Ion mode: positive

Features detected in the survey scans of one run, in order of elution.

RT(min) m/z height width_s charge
12.38 158.963 8.3e1 19 -
12.38 277.178 4.9e1 5 -
12.38 141.987 3.6e1 4 -
12.39 184.986 6.0e1 20 -
12.40 424.354 3.6e1 9 -
12.40 223.991 2.9e1 18 -
12.40 600.474 3.8e1 7 -
12.40 153.954 2.8e1 10 -
12.45 380.337 3.4e1 4 -
12.46 484.387 7.8e1 45 -
12.46 572.444 4.1e1 6 -
12.46 644.495 2.7e1 13 -
12.47 600.478 3.5e1 3 -
12.48 149.954 5.4e1 26 -
12.48 512.416 3.8e1 10 -
12.48 153.950 3.7e1 7 -
12.49 380.330 3.3e1 8 -
12.52 141.961 4.5e1 16 -
12.53 528.415 5.9e1 6 -
12.54 182.965 5.2e1 6 -
12.54 394.348 2.9e1 10 -
12.55 410.355 4.1e1 4 -
12.56 396.338 4.3e1 6 -
12.56 498.404 3.7e1 4 -
12.57 468.392 4.4e1 5 -
12.58 143.964 3.9e1 10 -
12.58 556.439 4.2e1 17 -
12.59 454.375 4.2e1 15 -
12.60 205.089 3.4e1 4 -
12.61 182.970 5.3e1 3 -
12.61 396.345 4.9e1 5 -
12.61 600.471 3.6e1 11 -
12.63 556.447 5.0e1 5 -
12.64 528.408 5.1e1 5 -
12.64 468.385 3.5e1 4 -
12.65 394.348 3.2e1 4 -
12.66 572.445 4.1e1 28 -
12.69 528.415 5.3e1 16 -
12.69 396.337 5.0e1 6 -
12.69 186.966 4.8e1 4 -
12.69 335.284 3.4e1 3 -
12.70 279.160 5.6e1 9 -
12.71 182.968 5.0e1 6 -
12.72 301.145 3.2e1 9 -
12.74 301.138 2.9e1 8 -
12.75 223.988 3.9e1 3 1
12.76 141.987 3.0e1 4 -
12.76 394.345 2.8e1 3 -
12.77 468.395 5.1e1 12 -
12.77 103.507 3.3e1 68 -
12.77 600.468 3.1e1 4 -
12.78 440.359 5.5e1 33 -
12.78 556.441 4.4e1 8 -
12.79 396.342 4.2e1 8 -
12.80 186.971 5.6e1 9 -
12.80 205.086 4.6e1 13 -
12.81 468.388 5.3e1 7 -
12.81 279.163 3.9e1 3 -
12.81 512.420 6.7e1 8 -
12.82 424.365 3.5e1 10 -
12.83 454.380 3.1e1 4 -
12.84 125.966 2.8e1 9 -
12.85 600.464 3.7e1 4 -
12.86 115.967 4.8e1 36 -
12.86 153.955 3.6e1 8 -
12.87 149.955 5.9e1 22 -
12.87 410.352 5.6e1 8 -
12.89 140.996 3.9e1 8 -
12.92 156.993 2.8e1 5 -
12.93 396.347 5.2e1 11 -
12.94 184.988 7.4e1 36 -
12.94 335.279 3.7e1 13 -
12.97 366.325 3.0e1 5 -
12.97 102.130 3.0e1 4 -
12.97 379.303 2.8e1 4 -
12.98 151.953 3.7e1 26 -
12.98 380.330 3.4e1 8 -
12.99 223.988 4.1e1 11 -
12.99 182.962 5.8e1 9 -
12.99 153.953 2.9e1 4 -
12.99 186.954 2.8e1 4 -
13.01 394.347 3.8e1 14 -
13.02 556.436 3.6e1 8 -
13.03 396.352 5.1e1 7 -
13.03 468.384 4.4e1 8 -
13.03 379.311 2.9e1 9 -
13.05 186.974 5.6e1 3 -
13.05 153.957 4.1e1 3 -
13.05 570.453 3.7e1 9 -
13.05 498.401 3.3e1 6 -
13.06 366.321 3.9e1 4 1
13.08 512.416 5.2e1 9 1
13.09 614.484 3.5e1 4 -
13.10 570.464 3.5e1 8 -
13.11 396.345 5.7e1 7 -
13.11 141.961 4.0e1 11 -
13.11 141.984 3.8e1 3 -
13.11 528.415 4.9e1 12 -
13.12 182.963 6.0e1 4 -
13.12 143.963 5.0e1 29 -
13.12 454.378 4.4e1 9 -
13.12 394.351 3.4e1 12 -
13.13 512.407 3.6e1 5 -
13.14 186.982 4.6e1 3 -
13.14 153.954 3.6e1 17 -
13.15 141.987 3.7e1 6 -
13.15 498.394 3.3e1 6 -
13.15 156.993 3.1e1 13 -
13.15 142.993 2.8e1 12 -
13.16 556.438 3.7e1 14 -
13.17 658.515 3.3e1 13 -
13.18 149.025 4.2e1 35 -
13.18 572.437 3.2e1 5 -
13.19 112.519 4.2e1 42 -
13.19 165.987 3.9e1 21 -
13.20 424.370 4.8e1 8 -
13.21 113.966 3.7e1 17 -
13.22 366.333 3.2e1 10 -
13.23 570.455 3.6e1 5 -
13.23 182.967 6.7e1 16 -
13.23 223.991 4.6e1 20 -
13.25 380.330 3.0e1 8 -
13.26 335.285 4.4e1 5 -
13.26 130.010 3.7e1 28 -
13.27 526.427 5.2e1 4 -
13.27 379.310 3.5e1 4 -
13.27 125.961 2.8e1 11 -
13.28 186.980 5.1e1 6 -
13.28 151.954 4.1e1 14 -
13.28 408.360 3.8e1 23 -
13.28 702.533 3.4e1 4 -
13.28 422.384 3.3e1 6 -
13.29 379.305 2.8e1 9 -
13.29 484.392 6.0e1 11 -
13.29 140.996 5.2e1 7 -
13.29 154.968 3.6e1 6 -
13.29 590.436 2.7e1 5 -
13.30 512.417 4.1e1 4 -
13.30 570.451 3.9e1 2 1
13.31 182.966 7.4e1 5 -
13.32 396.344 4.8e1 9 -
13.32 468.386 3.7e1 5 -
13.33 572.443 4.4e1 11 -
13.33 512.406 3.3e1 3 -
13.34 141.985 5.2e1 8 -
13.34 223.987 4.5e1 3 -
13.34 115.966 4.2e1 37 -
13.34 366.320 3.1e1 3 -
13.34 384.351 3.0e1 3 -
13.35 454.367 3.5e1 7 -
13.35 482.409 3.3e1 4 -
13.35 528.410 6.2e1 6 -
13.35 143.962 5.6e1 15 -
13.35 438.389 3.9e1 5 -
13.38 379.311 3.3e1 3 -
13.42 658.523 3.8e1 4 -
13.43 396.349 5.0e1 9 -
13.44 425.218 3.6e1 4 -
13.44 512.418 3.4e1 6 -
13.44 104.505 2.9e1 5 -
13.45 143.963 5.6e1 12 -
13.45 141.961 4.4e1 12 -
13.45 156.998 3.0e1 5 -
13.46 484.385 6.5e1 9 -
13.46 570.465 4.7e1 5 -
13.46 142.991 2.8e1 13 -
13.47 115.966 5.5e1 20 -
13.47 482.397 5.2e1 9 -
13.47 498.400 4.3e1 7 -
13.48 410.361 6.6e1 34 -
13.48 424.377 5.4e1 9 -
13.48 186.980 5.3e1 5 -
13.49 482.404 5.2e1 7 -
13.49 153.955 4.2e1 21 -
13.51 468.384 4.2e1 7 -
13.51 512.409 3.2e1 3 -
13.52 154.974 4.0e1 6 -
13.52 438.397 3.8e1 4 -
13.53 335.281 4.4e1 18 -
13.53 425.212 3.7e1 7 -
13.53 408.367 2.9e1 4 -
13.54 158.968 4.6e1 6 -
13.57 408.360 3.5e1 6 -
13.57 165.987 3.5e1 16 -
13.58 512.419 3.3e1 7 -
13.59 572.453 3.7e1 7 -
13.60 151.954 3.8e1 19 -
13.60 600.466 3.3e1 5 -
13.61 572.442 4.1e1 16 -
13.61 412.393 3.1e1 14 -
13.61 659.517 3.0e1 11 -
13.61 380.334 2.8e1 8 -
13.62 113.966 3.3e1 24 -
13.62 423.356 2.9e1 8 -
13.63 702.543 5.7e1 3 -
13.64 102.129 3.5e1 57 -
13.64 458.167 3.0e1 6 -
13.64 149.955 6.2e1 95 -
13.64 425.217 6.1e1 6 -
13.64 440.366 5.5e1 5 -
